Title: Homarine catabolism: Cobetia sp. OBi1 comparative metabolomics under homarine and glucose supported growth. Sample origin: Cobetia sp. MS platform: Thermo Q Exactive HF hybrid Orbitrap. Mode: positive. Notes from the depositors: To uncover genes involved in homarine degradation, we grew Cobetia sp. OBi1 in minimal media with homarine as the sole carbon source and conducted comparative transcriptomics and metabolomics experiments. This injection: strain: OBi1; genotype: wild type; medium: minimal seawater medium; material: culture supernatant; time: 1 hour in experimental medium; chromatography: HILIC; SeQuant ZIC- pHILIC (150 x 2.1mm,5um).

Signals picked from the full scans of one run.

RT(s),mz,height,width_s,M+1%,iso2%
602,61.040,2.9e5,13,-,-
604,100.076,2.8e5,43,-,-
604,86.061,2.7e5,4,-,-
607,61.040,3.2e5,9,-,-
608,124.087,2.9e5,14,-,-
610,86.061,2.8e5,58,-,-
613,100.076,2.5e5,14,-,-
617,61.040,2.9e5,6,-,-
617,60.045,2.9e5,12,-,-
617,124.087,2.8e5,9,-,-
618,113.108,2.6e5,14,-,-
621,61.040,3.5e5,34,-,-
621,60.045,3.0e5,15,-,-
624,113.108,2.2e5,7,-,-
631,110.061,4.1e5,42,-,-
632,113.108,2.2e5,28,-,-
634,124.040,7.8e5,16,-,-
637,141.066,2.3e5,13,-,-
639,157.074,2.4e6,42,-,-
639,124.087,2.8e5,39,-,-
641,90.056,3.4e5,11,-,-
643,93.074,3.7e6,15,3,1
645,111.069,7.1e5,41,-,-
646,60.045,3.1e5,14,-,-
646,130.050,1.3e6,16,-,-
647,84.045,3.0e5,16,9,-
649,147.077,2.1e6,17,-,-
652,155.154,3.3e5,34,-,-
654,61.040,3.0e5,4,-,-
654,60.045,2.9e5,9,-,-
655,353.056,2.6e6,14,10,2
655,431.033,3.0e5,13,17,-
656,375.038,2.6e5,17,16,-
658,62.061,8.5e5,602,-,-
663,159.077,6.2e6,14,7,1
665,83.061,3.9e6,568,5,-
665,94.066,1.2e6,16,-,-
665,110.061,4.3e5,239,-,-
665,64.017,3.1e5,45,-,-
671,60.045,3.2e5,7,-,-
671,61.040,3.1e5,34,-,-
674,72.082,2.3e5,31,-,-
676,60.045,3.3e5,13,-,-
678,148.061,6.1e6,14,6,1
678,130.050,1.3e6,14,6,-
678,84.045,8.5e5,14,-,-
678,97.992,3.0e5,92,-,-
678,132.102,2.8e5,15,8,-
678,102.055,2.6e5,14,-,-
678,124.087,2.6e5,7,-,-
678,114.092,2.2e5,41,8,-
681,146.093,2.3e5,13,8,-
683,124.087,2.4e5,7,-,-
687,90.056,2.5e5,13,-,-
689,124.087,2.6e5,70,-,-
691,60.045,3.0e5,10,-,-
694,365.106,2.1e5,39,15,-
699,61.040,2.5e5,22,-,-
700,60.045,2.7e5,7,-,-
701,64.017,3.1e5,139,-,-
712,72.082,3.2e5,23,-,-
719,260.056,2.1e5,11,13,-
720,367.094,2.9e6,464,6,-
720,173.031,3.9e5,12,4,5
720,61.040,2.5e5,11,-,-
725,60.058,2.4e5,16,-,-
726,61.040,2.4e5,36,-,-
734,60.045,3.4e5,74,-,-
743,377.146,1.2e6,15,-,-
743,372.191,5.2e5,13,-,-
747,60.058,2.1e5,10,-,-
761,124.087,2.3e5,11,-,-
768,72.082,2.5e5,18,-,-
769,130.159,2.2e5,6,-,-
773,124.087,2.4e5,11,-,-
780,60.045,3.5e5,4,-,-
780,60.058,2.1e5,26,-,-
786,124.087,2.2e5,15,-,-
796,319.107,5.3e5,12,12,4
799,60.058,2.2e5,12,-,-
804,60.058,2.1e5,8,-,-
816,60.058,2.3e5,12,-,-
829,60.058,2.2e5,8,-,-
833,60.058,2.3e5,4,-,-
838,60.058,2.1e5,6,-,-
842,215.081,3.2e5,16,-,-
843,60.045,4.2e5,95,-,-
843,133.028,2.8e5,11,-,-
853,297.159,3.7e5,28,12,4
857,60.058,2.3e5,5,-,-
863,60.058,2.3e5,9,-,-
881,60.045,4.2e5,9,-,-
891,72.082,2.9e5,38,5,-
899,110.061,2.9e5,18,-,-
901,74.097,4.8e6,86,5,-
902,60.058,2.6e5,33,-,-
903,60.045,4.6e5,25,-,-
905,64.017,2.4e5,65,-,-
936,60.058,2.4e5,14,-,-
944,110.061,2.9e5,41,-,-
946,61.040,2.2e5,26,-,-
949,61.040,2.3e5,7,-,-
950,60.045,4.9e5,44,-,-
952,94.066,3.9e5,44,-,-
958,60.045,4.9e5,16,-,-
963,100.113,8.5e5,58,-,-
973,64.017,2.4e5,52,-,-
980,60.065,8.4e5,652,-,-
980,72.082,2.5e5,40,-,-
982,61.040,2.5e5,7,-,-
984,125.038,2.2e5,108,-,-
986,64.017,2.2e5,22,-,-
987,94.066,3.4e5,23,-,-
988,60.058,2.7e5,52,-,-
989,110.061,3.0e5,44,-,-
991,61.040,2.4e5,7,-,-
1006,138.055,4.8e5,9,7,-
1007,60.058,2.6e5,20,-,-
1007,94.066,2.4e5,23,-,-
1026,207.018,2.2e5,345,-,-
1031,110.061,3.0e5,58,-,-
1031,115.087,2.3e5,22,-,-
1033,60.058,2.5e5,13,-,-
1040,94.066,2.5e5,17,-,-
1050,128.954,2.1e5,31,-,-
1053,61.041,2.5e5,8,-,-
1053,94.066,2.2e5,12,-,-
1061,119.040,2.4e5,161,-,-
1062,110.061,2.9e5,24,-,-
1065,128.954,2.2e5,8,-,-
1076,94.066,2.1e5,7,-,-
1080,60.058,2.7e5,15,-,-
1084,94.066,2.2e5,8,-,-
1090,110.061,3.0e5,13,-,-
1094,60.058,2.4e5,14,-,-
1095,94.066,2.3e5,38,-,-
1096,128.954,2.2e5,6,-,-
1098,110.061,2.9e5,15,-,-
1109,60.058,2.3e5,20,-,-
1110,64.017,2.3e5,104,-,-
1111,128.954,2.3e5,17,-,-
1119,110.061,2.9e5,16,-,-
1121,60.045,6.9e5,180,-,-
1121,60.058,2.4e5,10,-,-
1124,128.954,2.4e5,9,-,-
1127,119.040,2.2e5,30,-,-
1137,110.061,3.2e5,13,-,-
1137,60.058,2.3e5,4,-,-
1144,110.061,3.0e5,8,-,-
1144,128.954,2.5e5,15,-,-
1147,119.040,2.1e5,35,-,-
1148,110.061,3.0e5,15,-,-
1155,128.954,2.5e5,10,-,-
1163,60.058,2.5e5,127,-,-
1169,128.954,2.7e5,14,-,-
1170,64.017,2.1e5,26,-,-
1176,128.954,2.6e5,7,-,-
1182,164.067,1.7e6,599,-,-
1182,139.018,1.4e6,598,-,-
1182,138.055,5.5e5,4,-,-
1182,180.045,3.8e5,474,-,-
1182,128.954,2.9e5,8,-,-
1183,110.061,2.9e5,55,-,-
1189,128.954,2.8e5,14,-,-
1189,124.041,2.1e5,23,-,-
1213,128.954,2.8e5,15,-,-
1218,110.060,2.5e5,4,-,-
1221,123.041,1.9e6,470,-,-
1224,128.954,2.7e5,17,-,-
1226,92.038,3.1e5,67,-,-
1226,114.092,2.2e5,12,-,-
1230,124.041,2.2e5,22,-,-
1236,128.954,3.0e5,8,-,-
1240,110.061,2.9e5,21,-,-
1243,124.042,2.1e5,13,-,-
1244,110.060,2.7e5,6,-,-
1247,95.050,2.1e5,35,-,-
1250,128.954,2.8e5,18,-,-
1252,100.076,2.3e5,18,-,-
1254,110.060,2.8e5,8,-,-
1259,110.061,3.0e5,8,-,-
1266,128.954,3.0e5,18,-,-
1270,110.060,2.6e5,10,-,-
1281,128.954,2.8e5,7,-,-
1282,110.060,2.8e5,10,-,-
1289,110.060,2.7e5,25,-,-
1297,97.992,7.9e5,404,-,-
1302,95.050,2.4e5,53,-,-
1303,124.041,2.3e5,34,-,-
1306,114.092,2.4e5,81,-,-
